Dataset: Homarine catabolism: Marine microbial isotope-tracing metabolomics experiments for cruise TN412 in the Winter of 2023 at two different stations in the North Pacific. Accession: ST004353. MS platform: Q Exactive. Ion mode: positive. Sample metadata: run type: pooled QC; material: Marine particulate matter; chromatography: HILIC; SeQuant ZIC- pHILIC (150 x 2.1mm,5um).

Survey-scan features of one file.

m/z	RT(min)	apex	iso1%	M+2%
125.096	4.14	2.6e4	-	-
95.019	4.14	2.4e4	-	-
357.968	4.16	2.4e4	-	-
137.081	4.17	5.9e4	-	-
200.894	4.17	3.3e4	-	-
112.051	4.17	3.2e4	-	-
195.088	4.17	2.8e4	-	-
239.149	4.19	2.8e4	-	-
101.060	4.21	2.9e4	-	-
161.129	4.22	1.6e5	-	-
86.061	4.22	1.3e5	-	-
110.072	4.22	3.6e4	-	-
112.062	4.24	4.4e4	-	-
206.067	4.24	4.0e4	-	-
109.076	4.24	3.7e4	-	-
202.217	4.24	3.2e4	-	-
107.086	4.24	2.9e4	-	-
150.027	4.24	2.7e4	-	-
82.053	4.25	4.0e4	-	-
244.264	4.25	3.5e4	-	-
102.128	4.27	3.5e4	-	-
84.081	4.27	3.0e4	-	-
420.332	4.27	2.7e4	-	-
104.037	4.28	2.6e4	-	-
125.090	4.30	2.4e4	-	-
151.097	4.31	4.0e4	-	-
318.028	4.31	3.1e4	-	-
107.071	4.33	3.4e4	-	-
103.956	4.33	2.5e4	-	-
266.007	4.34	3.4e4	-	-
153.091	4.34	2.6e4	-	-
290.942	4.34	2.5e4	-	-
398.994	4.34	2.5e4	-	-
93.045	4.36	1.3e5	-	-
144.138	4.36	7.7e4	-	-
97.089	4.36	5.7e4	-	-
111.067	4.36	3.4e4	-	-
432.238	4.36	2.7e4	-	-
289.068	4.37	5.6e4	-	-
286.212	4.37	3.8e4	-	-
195.088	4.37	2.8e4	-	-
112.081	4.39	2.9e4	-	-
339.088	4.39	2.8e4	-	-
112.026	4.39	2.7e4	-	-
118.123	4.40	8.4e4	-	-
297.042	4.40	3.7e4	-	-
227.316	4.40	2.3e4	-	-
112.087	4.42	8.0e4	-	-
246.243	4.42	3.7e4	-	-
112.200	4.42	3.5e4	-	-
131.118	4.42	3.2e4	-	-
230.140	4.42	2.9e4	-	-
112.144	4.42	2.6e4	-	-
106.053	4.42	2.4e4	-	-
152.047	4.44	4.3e4	-	-
117.102	4.44	4.0e4	-	-
145.986	4.47	3.7e4	-	-
173.081	4.47	2.9e4	-	-
77.039	4.47	2.6e4	-	-
112.051	4.48	5.5e4	-	-
122.097	4.48	3.5e4	-	-
139.988	4.48	3.0e4	-	-
125.096	4.50	3.0e4	-	-
97.093	4.50	2.4e4	-	-
111.806	4.51	6.9e4	-	-
122.043	4.51	6.7e4	-	-
140.054	4.51	4.5e4	-	-
108.081	4.51	3.4e4	-	-
207.018	4.51	2.9e4	-	-
107.086	4.51	2.9e4	-	-
215.088	4.53	3.0e4	-	-
162.100	4.53	2.4e4	-	-
350.918	4.53	2.4e4	-	-
235.913	4.53	2.3e4	-	-
392.288	4.54	3.8e4	-	-
474.200	4.54	3.2e4	-	-
170.118	4.56	1.3e5	-	-
94.930	4.56	9.8e4	-	-
142.123	4.56	8.4e4	-	-
251.160	4.56	4.6e4	-	-
208.170	4.56	3.4e4	-	-
355.369	4.56	3.4e4	-	-
235.081	4.57	3.6e4	-	-
164.136	4.57	3.4e4	-	-
193.095	4.57	3.2e4	-	-
66.035	4.57	3.0e4	-	-
424.263	4.57	2.8e4	-	-
398.994	4.57	2.8e4	-	-
194.067	4.59	8.3e4	-	-
146.926	4.59	2.4e4	-	-
124.112	4.60	4.8e4	-	-
188.128	4.62	9.1e4	-	-
112.420	4.62	5.1e4	-	-
257.267	4.62	3.4e4	-	-
160.097	4.62	2.5e4	-	-
126.092	4.63	3.5e4	-	-
340.348	4.63	3.0e4	-	-
244.264	4.63	2.8e4	-	-
137.069	4.65	5.0e4	-	-
91.042	4.65	3.2e4	-	-
